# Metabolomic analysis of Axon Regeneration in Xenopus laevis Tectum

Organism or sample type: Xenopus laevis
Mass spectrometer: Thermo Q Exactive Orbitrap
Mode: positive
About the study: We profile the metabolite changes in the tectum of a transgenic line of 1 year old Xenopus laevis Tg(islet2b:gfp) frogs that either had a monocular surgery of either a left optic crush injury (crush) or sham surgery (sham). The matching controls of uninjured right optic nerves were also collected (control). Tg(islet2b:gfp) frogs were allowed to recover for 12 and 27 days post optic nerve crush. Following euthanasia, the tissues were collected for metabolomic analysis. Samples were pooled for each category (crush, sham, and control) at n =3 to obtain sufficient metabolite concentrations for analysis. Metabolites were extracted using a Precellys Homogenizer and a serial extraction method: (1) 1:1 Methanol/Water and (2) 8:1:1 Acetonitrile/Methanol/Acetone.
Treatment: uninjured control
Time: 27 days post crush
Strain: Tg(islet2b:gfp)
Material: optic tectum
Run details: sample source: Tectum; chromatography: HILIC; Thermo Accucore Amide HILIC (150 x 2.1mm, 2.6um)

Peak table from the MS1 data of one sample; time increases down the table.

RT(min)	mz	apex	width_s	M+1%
0.47	196.2055	1.3e6	4	15
0.47	664.4611	1.2e6	4	40
0.47	158.1536	1.2e6	5	-
0.47	348.3250	1.2e6	3	-
0.47	328.2319	1.2e6	3	-
0.47	132.0030	1.2e6	4	-
0.47	719.3515	1.2e6	3	38
0.47	537.3383	1.2e6	3	34
0.47	114.1278	1.2e6	5	-
0.47	366.2912	1.1e6	3	-
0.47	144.1380	1.1e6	3	-
0.47	302.2834	1.1e6	3	-
0.47	368.4239	1.1e6	3	-
0.47	476.3050	1.1e6	4	26
0.47	330.3145	1.1e6	3	-
0.47	449.2858	1.1e6	3	-
0.47	121.9743	1.1e6	4	-
0.47	437.2344	1.1e6	3	-
0.47	129.1384	1.0e6	3	-
0.47	708.4874	1.0e6	3	36
0.47	195.1222	1.0e6	3	-
0.47	240.1799	9.9e5	3	-
0.47	280.2991	9.9e5	6	-
0.47	254.2835	9.9e5	6	-
0.47	141.1383	9.8e5	3	-
0.47	483.2468	9.8e5	4	-
0.47	91.0544	9.7e5	3	-
0.47	186.1848	9.5e5	3	-
0.47	251.1847	9.5e5	4	-
0.47	478.2917	9.4e5	3	-
0.47	270.3146	9.4e5	4	-
0.47	212.1487	9.2e5	3	-
0.47	228.2316	9.1e5	3	-
0.47	97.0763	8.8e5	4	-
0.47	742.4482	8.8e5	4	33
0.47	285.3273	8.8e5	3	-
0.47	182.1899	8.6e5	4	-
0.47	338.2597	8.6e5	6	-
0.47	615.3252	8.4e5	5	-
0.47	571.2993	8.4e5	3	-
0.47	160.1328	8.2e5	3	-
0.47	465.2600	8.1e5	3	-
0.47	312.3616	7.9e5	3	-
0.47	371.0912	7.8e5	3	-
0.47	497.2344	7.8e5	6	-
0.47	374.3405	7.6e5	3	-
0.47	313.3202	7.5e5	3	-
0.47	541.2605	7.3e5	6	-
0.47	239.1482	7.3e5	3	-
0.47	520.3313	7.3e5	3	-
0.47	122.0964	7.2e5	3	-
0.47	581.3643	6.9e5	3	40
0.47	499.2205	6.9e5	6	-
0.47	117.1022	6.9e5	3	-
0.47	126.1276	6.7e5	4	-
0.47	472.3618	6.7e5	3	-
0.47	308.2422	6.7e5	3	-
0.47	242.2471	6.7e5	3	-
0.47	214.2160	6.7e5	6	-
0.47	340.3201	6.5e5	6	-
0.47	202.1796	6.4e5	3	-
0.47	255.1560	6.3e5	3	-
0.47	104.1044	6.2e5	4	-
0.47	625.3904	6.2e5	5	-
0.47	272.2939	6.2e5	3	-
0.47	81.9883	6.1e5	4	-
0.47	372.2580	6.1e5	3	-
0.47	481.2602	5.9e5	6	-
0.47	506.3230	5.7e5	5	36
0.47	193.1808	5.7e5	4	-
0.47	296.2423	5.6e5	4	-
0.47	763.3781	5.4e5	6	59
0.47	405.2599	5.3e5	3	-
0.47	150.1274	5.2e5	6	-
0.47	258.2783	5.2e5	5	-
0.47	328.3198	5.1e5	9	-
0.47	516.3879	5.1e5	5	-
0.47	71.0820	5.0e5	4	-
0.47	434.2657	5.0e5	6	-
0.47	659.3512	4.9e5	4	-
0.47	439.2209	4.9e5	6	-
0.47	285.2895	4.9e5	3	-
0.47	84.0642	4.8e5	4	-
0.47	786.4749	4.7e5	3	-
0.47	752.5131	4.7e5	5	-
0.47	336.2731	4.7e5	5	-
0.47	303.1407	4.4e5	6	-
0.47	400.3047	4.4e5	4	-
0.47	387.0858	4.4e5	5	-
0.47	368.2882	4.3e5	6	-
0.47	276.2682	4.2e5	5	-
0.47	148.0964	4.1e5	3	-
0.47	425.2860	4.1e5	3	-
0.47	173.0780	4.1e5	3	-
0.47	564.3573	3.9e5	5	-
0.47	156.0417	3.9e5	6	-
0.47	183.1487	3.8e5	7	-
0.47	136.1118	3.6e5	5	-
0.47	479.0940	3.5e5	7	-
0.47	222.1694	3.5e5	3	-
0.47	560.4136	3.5e5	13	-
0.47	703.3777	3.5e5	6	-
0.47	525.2867	3.4e5	6	-
0.47	462.2965	3.4e5	4	-
0.47	480.2886	3.4e5	4	-
0.47	97.0400	3.3e5	7	-
0.47	416.2841	3.1e5	5	-
0.47	389.2496	3.0e5	5	-
0.47	428.3357	2.8e5	5	-
0.47	796.5390	2.7e5	5	5
0.47	550.3487	2.6e5	5	5
0.47	212.2002	2.6e5	8	-
0.47	573.2958	2.6e5	6	-
0.47	230.2471	2.6e5	9	-
0.47	250.2007	2.4e5	4	-
0.47	106.0864	2.4e5	4	-
0.47	550.6269	2.3e5	6	-
0.47	114.0662	2.2e5	7	-
0.47	283.1743	2.2e5	6	-
0.47	788.4706	2.0e5	10	-
0.47	386.2373	2.0e5	5	-
0.47	334.2863	2.0e5	6	-
0.47	455.1949	2.0e5	6	-
0.47	268.2108	2.0e5	3	-
0.47	608.3835	1.9e5	5	-
0.55	139.1225	1.6e6	4	-
0.55	346.3091	1.6e6	4	-
0.55	217.1039	1.6e6	4	-
0.55	337.1450	1.2e6	4	-
0.55	87.0920	1.2e6	6	-
0.55	476.3047	1.2e6	4	-
0.55	318.2779	1.2e6	4	-
0.55	587.2726	1.2e6	5	-
0.55	349.1818	1.2e6	4	-
0.55	522.3173	1.2e6	4	45
0.55	597.3376	1.2e6	7	-
0.55	118.1225	1.1e6	4	-
0.55	664.4605	1.1e6	4	-
0.55	553.3114	1.0e6	7	-
0.55	228.2679	9.8e5	4	-
0.55	641.3637	9.6e5	7	-
0.55	493.3117	9.1e5	4	-
0.55	393.2078	9.0e5	4	-
0.55	675.3245	8.9e5	7	-
0.55	320.2880	8.6e5	4	-
0.55	328.2316	8.5e5	4	-
0.55	719.3507	7.3e5	5	-
0.55	196.2054	7.2e5	4	-
0.55	95.0606	6.9e5	4	-
0.55	685.3897	6.9e5	7	-
0.55	612.3657	6.4e5	4	-
0.55	313.1972	6.3e5	4	-
0.55	81.0451	6.3e5	4	-
0.55	240.1796	6.0e5	4	-
0.55	472.3614	5.6e5	4	-
0.55	130.1587	5.6e5	4	-
0.55	212.1484	5.5e5	4	-
0.55	242.2833	5.2e5	4	-
0.55	296.2420	5.1e5	4	-
0.55	153.1381	5.1e5	4	-
0.55	338.1483	4.8e5	5	-
0.55	299.3050	4.7e5	6	-
0.55	699.4253	4.6e5	4	-
0.55	437.2342	4.5e5	4	-
0.55	742.4473	4.5e5	4	-
0.55	625.3900	4.5e5	7	-
0.55	786.4731	4.5e5	4	-
0.55	123.0789	4.5e5	4	-
0.55	677.3211	4.3e5	5	-
0.55	302.2833	4.3e5	4	-
0.55	146.9799	3.6e5	4	-
0.55	132.0029	3.6e5	4	-
0.55	545.2434	3.5e5	5	-
0.55	615.3246	3.4e5	4	-
0.55	195.1220	3.3e5	4	-
0.55	87.7056	3.2e5	7	-
0.55	538.3408	2.7e5	5	-
0.55	608.3826	2.6e5	5	-
0.55	517.3907	2.1e5	7	-
0.55	511.0837	2.0e5	7	-
0.55	789.3864	1.5e5	8	-
0.55	428.3353	1.4e5	7	-
0.62	313.1972	1.5e6	3	-
0.62	215.1246	1.4e6	4	-
0.62	132.0029	1.3e6	4	-
0.62	196.2053	1.2e6	3	16
0.62	182.1897	1.2e6	3	-
0.62	708.4864	1.2e6	4	28
0.62	130.1587	1.2e6	3	-
0.62	577.4117	1.1e6	3	-
0.62	742.4476	1.1e6	4	-
0.62	331.2078	1.0e6	4	-
0.62	368.4236	9.6e5	4	-
0.62	153.1381	9.4e5	3	-
0.62	567.3467	8.8e5	3	-
0.62	233.0777	8.7e5	4	-
0.62	155.1440	8.7e5	4	-
0.62	389.2559	8.1e5	5	-
0.62	173.0779	7.9e5	4	-
0.62	345.2298	6.6e5	4	-
0.62	158.1534	6.5e5	4	-
0.62	274.1695	6.1e5	4	-
0.62	665.4638	5.9e5	6	6
0.62	581.3635	5.9e5	6	-
0.62	285.3268	5.7e5	8	-
0.62	400.3039	5.5e5	4	-
0.62	106.0863	5.2e5	4	-
0.62	326.2524	5.0e5	5	-
0.62	481.2601	4.9e5	4	-
0.62	115.1229	4.9e5	3	-
0.62	439.2206	4.5e5	8	-
0.62	156.0416	4.4e5	9	-
0.62	71.0820	4.4e5	6	-
0.62	445.3335	4.2e5	4	-
0.62	434.2650	4.2e5	4	-
0.62	525.2864	4.1e5	8	-
0.62	155.1538	4.0e5	8	-
0.62	425.2858	3.8e5	8	-
0.62	659.3510	3.7e5	8	-
0.62	262.1332	3.7e5	6	-
0.62	569.3431	3.5e5	4	-
0.62	141.1018	3.4e5	5	-
0.62	494.3151	3.3e5	7	-
0.62	300.3163	3.0e5	6	-
0.62	87.7091	2.9e5	5	-
0.62	394.2115	2.8e5	12	-
0.62	796.5377	2.5e5	4	-
0.62	508.3195	2.5e5	7	-
0.62	474.2895	2.5e5	5	-
0.62	389.2495	2.5e5	7	-
0.62	479.2946	2.4e5	10	-
0.62	787.4767	2.4e5	8	-
0.62	87.7099	2.3e5	6	-
0.62	450.2890	2.2e5	8	-
0.62	380.3357	2.2e5	9	-
0.62	572.3021	2.2e5	8	-
0.62	438.3774	2.1e5	3	-
0.62	386.2369	2.1e5	8	-
0.62	283.1741	2.0e5	8	-
0.62	347.1663	2.0e5	9	-
0.62	556.4394	1.9e5	9	-
0.62	169.1330	1.9e5	8	-
0.62	551.3520	1.7e5	8	-
0.62	408.3669	1.7e5	6	-
0.62	385.2529	1.6e5	8	-
0.62	114.0661	1.5e5	6	-
0.62	565.3601	1.5e5	8	-
0.62	278.2317	1.4e5	7	-
0.62	87.7078	1.3e5	7	-
0.67	328.2318	1.6e6	3	15
0.67	337.1452	1.6e6	3	23
0.67	228.2679	1.5e6	3	16
0.67	118.1226	1.5e6	3	-
0.67	664.4608	1.5e6	3	-
0.67	349.1820	1.5e6	3	17
0.67	296.2937	1.5e6	3	20
0.67	123.0790	1.4e6	3	-
0.67	318.2781	1.4e6	3	18
0.67	103.0948	1.4e6	5	-
0.67	203.1748	1.3e6	3	-
0.67	326.3769	1.3e6	3	27
0.67	553.3119	1.3e6	3	28
0.67	587.2729	1.3e6	3	24
0.67	132.1016	1.2e6	3	-
0.67	342.3355	1.2e6	3	24
0.67	277.1131	1.2e6	3	-
0.67	87.0920	1.1e6	3	-
0.67	597.3379	1.1e6	3	35
0.67	478.2914	1.1e6	3	-
0.67	444.3304	1.1e6	3	-
0.67	493.3118	1.1e6	3	-
0.67	321.1299	1.1e6	3	32
0.67	393.2080	1.1e6	3	-
0.67	675.3250	1.1e6	3	29
0.67	631.2989	1.0e6	3	38
0.67	100.1123	1.0e6	3	-
0.67	312.2885	1.0e6	3	24
0.67	270.2782	1.0e6	3	14
0.67	144.9818	1.0e6	3	-
0.67	365.1560	9.9e5	3	21
0.67	533.3860	9.7e5	3	17
0.67	240.1797	9.4e5	3	-
0.67	116.1069	9.3e5	3	-
0.67	520.3310	9.0e5	3	19
0.67	308.2421	8.8e5	3	-
0.67	568.3403	8.8e5	3	-
0.67	409.1821	8.8e5	3	22
0.67	641.3640	8.8e5	3	-
0.67	366.2909	8.7e5	3	32
0.67	348.3248	8.4e5	3	-
0.67	372.2578	8.2e5	3	30
0.67	543.2467	8.2e5	6	28
0.67	527.2729	7.9e5	3	22
0.67	212.1485	7.8e5	6	-
0.67	81.9882	7.7e5	7	-
0.67	509.2858	7.7e5	8	33
0.67	612.3662	7.6e5	3	25
0.67	277.1040	7.6e5	3	-
0.67	338.2596	7.5e5	3	-
0.67	453.2081	7.3e5	3	-
0.67	314.3041	7.2e5	3	-
0.67	121.0161	7.1e5	5	-
0.67	537.3380	7.0e5	3	-
0.67	472.3616	6.9e5	3	33
0.67	449.2857	6.7e5	3	-
0.67	483.2468	6.5e5	3	23
0.67	242.2834	6.3e5	3	15
0.67	313.3201	6.3e5	3	-
0.67	506.3228	6.2e5	3	-
0.67	195.1221	6.2e5	6	-
0.67	416.2839	6.1e5	3	-
0.67	101.1075	6.0e5	6	-
0.67	786.4739	5.8e5	3	-
0.67	489.3599	5.8e5	3	-
0.67	97.0762	5.8e5	3	-
0.67	571.2990	5.7e5	3	-
0.67	685.3904	5.7e5	3	36
0.67	330.3143	5.6e5	3	-
0.67	91.0544	5.6e5	3	-
0.67	516.3877	5.6e5	3	-
0.67	312.3614	5.5e5	5	-
0.67	437.2342	5.5e5	3	23
0.67	141.1382	5.4e5	3	-
0.67	270.3145	5.4e5	6	-
0.67	94.0654	5.3e5	9	-
0.67	90.9769	5.3e5	6	-
0.67	296.2422	5.3e5	6	-
0.67	719.3511	5.2e5	3	46
0.67	302.2833	5.2e5	3	-
0.67	433.2821	5.1e5	3	-
0.67	119.1178	4.9e5	6	-
0.67	550.3488	4.9e5	3	-
0.67	336.2731	4.8e5	6	-
0.67	121.9743	4.8e5	6	-
0.67	371.0909	4.8e5	3	-
0.67	114.1277	4.8e5	3	-
0.67	172.1690	4.8e5	6	-
0.67	146.9799	4.8e5	3	-
0.67	462.2963	4.7e5	6	-
0.67	280.2990	4.5e5	3	-
0.67	268.2108	4.5e5	8	-
0.67	285.2891	4.5e5	3	-
0.67	251.1844	4.3e5	6	-
0.67	564.3571	4.3e5	3	-
0.67	752.5130	4.2e5	3	43
0.67	258.2781	4.2e5	3	-
0.67	405.2596	4.1e5	6	-
0.67	82.0529	4.0e5	5	-
0.67	374.3402	4.0e5	3	-
0.67	342.1006	3.7e5	6	-
0.67	108.0808	3.7e5	5	-
0.67	480.2884	3.7e5	3	-
0.67	615.3249	3.7e5	3	-
0.67	186.1847	3.7e5	6	-
0.67	129.1384	3.6e5	6	-
0.67	465.2599	3.6e5	3	-
0.67	254.2834	3.6e5	3	-
0.67	272.2937	3.5e5	6	-
0.67	228.2315	3.5e5	3	-
0.67	200.2002	3.4e5	6	-
0.67	250.2005	3.4e5	3	-
0.67	222.1693	3.4e5	8	-
0.67	202.1795	3.3e5	8	-
0.67	271.2735	3.3e5	6	-
0.67	144.1379	3.3e5	6	-
0.67	368.3511	3.3e5	6	-
0.67	387.0857	3.3e5	6	-
0.67	495.0888	3.3e5	6	-
0.67	541.2602	3.2e5	3	-
0.67	188.1639	3.1e5	4	-
0.67	240.9662	3.0e5	8	-
0.67	477.3083	3.0e5	3	-
0.67	127.1227	2.9e5	6	-
0.67	214.2158	2.9e5	6	-
0.67	428.3356	2.9e5	3	-
0.67	703.3768	2.9e5	5	-
0.67	116.1433	2.9e5	9	-
0.67	560.4135	2.8e5	3	-
0.67	830.4993	2.8e5	6	-
0.67	743.4510	2.7e5	3	-
0.67	280.1898	2.7e5	6	-
0.67	122.0963	2.7e5	10	-
0.67	460.3100	2.7e5	3	-
0.67	85.0764	2.6e5	9	-
0.67	708.5090	2.6e5	3	-
0.67	391.1921	2.5e5	4	-
0.67	342.2109	2.5e5	8	-
0.67	160.1327	2.5e5	6	-
0.67	259.1143	2.5e5	9	-
0.67	594.3748	2.5e5	3	-
0.67	150.1273	2.5e5	5	-
0.67	126.1275	2.5e5	6	-
0.67	744.4431	2.4e5	3	-
0.67	354.2837	2.4e5	12	-
0.67	608.3833	2.4e5	6	-
0.67	340.2568	2.4e5	6	-
0.67	736.5400	2.3e5	3	32
0.67	405.0517	2.3e5	6	-
0.67	117.1022	2.3e5	5	-
0.67	289.1401	2.3e5	9	-
